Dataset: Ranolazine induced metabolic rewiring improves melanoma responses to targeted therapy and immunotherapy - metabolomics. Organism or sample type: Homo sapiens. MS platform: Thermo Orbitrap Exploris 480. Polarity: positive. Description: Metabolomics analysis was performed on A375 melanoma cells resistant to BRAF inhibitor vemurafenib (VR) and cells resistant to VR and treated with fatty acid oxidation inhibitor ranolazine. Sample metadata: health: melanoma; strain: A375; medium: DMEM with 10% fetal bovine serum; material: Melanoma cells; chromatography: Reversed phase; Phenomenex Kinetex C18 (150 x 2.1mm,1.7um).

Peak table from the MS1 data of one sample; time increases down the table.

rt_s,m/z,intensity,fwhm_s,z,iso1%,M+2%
37,639.854,1.2e5,1,-,-,-
37,828.343,1.2e5,1,-,-,-
37,193.084,9.5e4,1,-,-,-
37,937.810,9.4e4,1,-,-,-
37,192.099,9.2e4,2,-,-,-
37,916.782,7.0e4,2,-,-,-
38,365.193,1.1e6,3,1,23,-
38,608.869,1.0e6,1,-,-,-
38,839.340,1.0e6,1,2,164,-
38,805.346,1.0e6,2,1,10,-
38,70.542,9.8e5,2,-,-,-
38,78.096,9.0e5,1,-,-,-
38,907.327,8.3e5,2,2,113,-
38,948.807,8.2e5,1,-,-,-
38,85.651,7.0e5,1,-,-,-
38,941.321,6.6e5,1,-,-,-
38,847.327,5.7e5,1,2,64,-
38,227.408,5.5e5,3,-,-,-
38,745.346,5.4e5,1,2,107,-
38,684.844,5.3e5,1,-,-,-
38,820.818,5.2e5,1,-,-,-
38,166.084,5.0e5,3,-,-,-
38,93.205,5.0e5,1,-,-,-
38,779.340,5.0e5,1,2,87,-
38,752.831,4.7e5,1,-,-,-
38,813.333,4.6e5,1,2,85,-
38,881.321,4.5e5,1,2,72,-
38,711.352,4.4e5,1,2,83,-
38,915.314,3.4e5,1,2,69,-
38,643.365,3.3e5,1,2,77,-
38,532.895,3.3e5,1,-,-,-
38,74.319,3.3e5,1,-,-,-
38,100.759,2.9e5,1,-,-,-
38,81.874,2.7e5,1,-,-,-
38,210.089,2.7e5,3,-,-,-
38,949.308,2.3e5,2,-,-,-
38,89.428,2.3e5,1,-,-,-
38,305.245,2.0e5,3,-,-,-
38,66.765,1.8e5,1,-,-,-
38,210.110,1.7e5,3,-,-,-
38,843.816,1.5e5,2,-,-,-
38,169.095,1.4e5,2,-,-,-
38,767.841,1.3e5,2,-,-,-
38,96.982,1.2e5,1,-,-,-
38,195.063,1.1e5,2,-,-,-
38,132.987,9.7e4,1,-,-,-
38,120.987,8.8e4,1,-,-,-
38,395.039,8.6e4,2,-,-,-
38,406.952,6.8e4,1,-,-,-
38,854.812,1.1e6,2,1,22,-
38,441.189,9.5e5,3,1,21,-
38,873.334,8.4e5,2,2,59,-
38,922.800,7.6e5,1,1,18,-
38,601.384,7.3e5,2,2,55,-
38,197.101,4.9e5,2,-,-,-
38,677.358,4.9e5,1,2,84,-
38,888.806,4.6e5,1,-,-,-
38,208.131,4.1e5,3,-,-,-
38,270.978,3.0e5,2,-,-,-
38,574.876,2.8e5,1,-,-,-
38,567.391,2.6e5,2,-,-,-
38,278.245,2.3e5,2,-,-,-
38,956.793,2.1e5,1,-,-,-
38,167.068,2.1e5,3,-,-,-
38,178.059,1.7e5,2,-,-,-
38,462.862,1.7e5,1,-,-,-
38,182.115,1.6e5,3,-,-,-
38,293.151,1.4e5,3,-,-,-
38,174.938,9.8e5,2,-,-,-
38,106.951,6.8e5,2,-,-,-
38,765.837,4.5e5,2,-,-,-
38,181.095,3.4e5,3,-,-,-
38,304.261,3.2e5,3,-,-,-
38,135.003,3.1e5,3,-,-,-
38,712.820,2.6e5,2,-,-,-
38,293.209,2.1e5,2,-,-,-
38,353.266,1.8e5,3,-,-,-
38,320.256,1.6e5,3,-,-,-
38,209.115,1.4e5,3,-,-,-
38,250.214,1.2e5,2,-,-,-
39,278.923,5.3e5,1,-,-,-
39,186.912,4.7e5,1,-,-,-
39,234.181,2.4e5,3,-,-,-
39,167.079,2.1e5,2,-,-,-
39,200.041,1.8e5,2,-,-,-
39,244.871,1.2e6,1,-,-,-
39,188.176,1.1e6,1,-,-,-
39,246.868,4.2e5,1,-,-,-
39,189.160,3.3e5,1,-,-,-
39,152.068,1.9e5,3,-,-,-
39,319.224,1.2e5,3,-,-,-
39,302.829,1.1e6,1,-,-,-
39,384.764,1.1e6,1,-,-,-
39,224.865,1.0e6,1,-,-,-
39,326.805,1.0e6,1,-,-,-
39,380.770,1.0e6,1,-,-,-
39,210.888,9.1e5,1,-,-,-
39,304.826,7.7e5,1,-,-,-
39,206.055,6.2e5,1,-,-,-
39,268.894,3.7e5,1,-,-,-
39,112.896,3.2e5,1,-,-,-
39,422.788,2.6e5,2,-,-,-
39,150.014,2.5e5,1,-,-,-
39,388.712,1.2e6,1,-,-,-
39,516.676,1.1e6,1,-,-,-
39,200.859,1.1e6,1,-,-,-
39,318.773,1.0e6,1,-,-,-
39,574.635,1.0e6,1,-,-,-
39,400.759,9.7e5,1,-,-,-
39,330.753,9.7e5,1,-,-,-
39,270.798,9.2e5,1,-,-,-
39,572.638,9.0e5,1,-,-,-
39,296.821,8.9e5,2,-,-,-
39,390.709,8.8e5,1,-,-,-
39,238.863,8.5e5,3,-,-,-
39,260.815,8.4e5,1,-,-,-
39,632.593,7.9e5,1,-,-,-
39,512.682,7.4e5,1,-,-,-
39,342.800,7.4e5,2,-,-,-
39,356.777,7.3e5,1,-,-,-
39,472.694,7.1e5,1,-,-,-
39,274.792,6.9e5,1,-,-,-
39,376.780,6.5e5,2,-,-,-
39,414.736,6.3e5,1,-,-,-
39,298.818,6.2e5,2,-,-,-
39,354.780,5.9e5,2,-,-,-
39,412.738,5.6e5,1,-,-,-
39,328.756,5.1e5,1,-,-,-
39,474.691,4.7e5,1,-,-,-
39,634.590,4.3e5,1,-,-,-
39,284.841,4.3e5,2,-,-,-
39,214.836,4.2e5,1,-,-,-
39,460.714,4.0e5,2,-,-,-
39,470.697,3.8e5,1,-,-,-
39,267.108,3.7e5,1,-,-,-
39,142.901,3.7e5,1,-,-,-
39,532.650,3.7e5,1,-,-,-
39,212.839,3.5e5,1,-,-,-
39,482.744,3.4e5,2,-,-,-
39,240.860,2.9e5,2,-,-,-
39,416.733,2.6e5,2,-,-,-
39,598.661,2.5e5,4,-,-,-
39,166.934,1.8e5,3,-,-,-
39,654.624,1.4e5,2,-,-,-
40,260.862,1.1e6,5,-,-,-
40,316.824,6.3e5,2,-,-,-
40,374.783,5.5e5,2,-,-,-
40,178.009,4.1e5,2,-,-,-
40,169.058,3.3e5,1,-,-,-
40,200.907,3.2e5,5,-,-,-
40,191.040,3.0e5,2,-,-,-
40,574.682,2.1e5,4,-,-,-
40,592.653,1.1e5,2,-,-,-
40,143.988,1.1e5,1,-,-,-
40,440.777,1.0e5,2,-,-,-
40,498.718,8.1e4,2,-,-,-
40,214.006,9.1e5,1,-,-,-
40,90.055,9.0e5,2,-,-,-
40,271.965,8.5e5,1,-,-,-
40,130.050,5.9e5,1,-,-,-
40,120.066,5.1e5,1,-,-,-
40,150.112,4.5e5,1,-,-,-
40,102.055,2.7e5,28,-,-,-
40,210.134,2.7e5,1,-,-,-
40,249.983,2.6e5,2,-,-,-
40,329.924,2.3e5,1,-,-,-
40,273.962,2.3e5,1,-,-,-
40,164.029,2.1e5,1,-,-,-
40,297.968,1.8e5,5,-,-,-
40,447.838,1.4e5,1,-,-,-
40,169.986,1.3e5,2,-,-,-
40,319.949,1.2e5,2,-,-,-
40,229.980,1.1e5,1,-,-,-
40,241.029,9.3e5,2,-,-,-
40,205.068,8.0e5,2,-,-,-
40,311.983,6.1e5,2,-,-,-
40,333.965,5.7e5,1,-,-,-
40,170.042,5.0e5,1,-,-,-
40,203.150,4.4e5,1,-,-,-
40,298.988,2.9e5,2,-,-,-
40,290.001,2.7e5,1,-,-,-
40,391.924,2.6e5,1,-,-,-
40,336.840,2.3e5,5,-,-,-
40,124.938,2.1e5,5,-,-,-
40,113.000,2.0e5,1,-,-,-
40,453.924,1.7e5,1,-,-,-
40,387.882,1.6e5,1,-,-,-
40,431.942,1.6e5,1,-,-,-
40,298.082,1.4e5,2,-,-,-
40,418.947,1.3e5,1,-,-,-
40,449.883,1.1e5,1,-,-,-
40,300.985,1.0e5,1,-,-,-
40,166.107,9.2e4,2,-,-,-
40,207.998,9.1e4,1,-,-,-
40,87.092,7.1e4,1,-,-,-
40,297.082,8.1e5,2,-,-,-
40,360.988,2.5e5,1,-,-,-
40,323.012,1.8e5,1,-,-,-
40,339.006,1.8e5,1,-,-,-
40,356.947,1.3e5,1,-,-,-
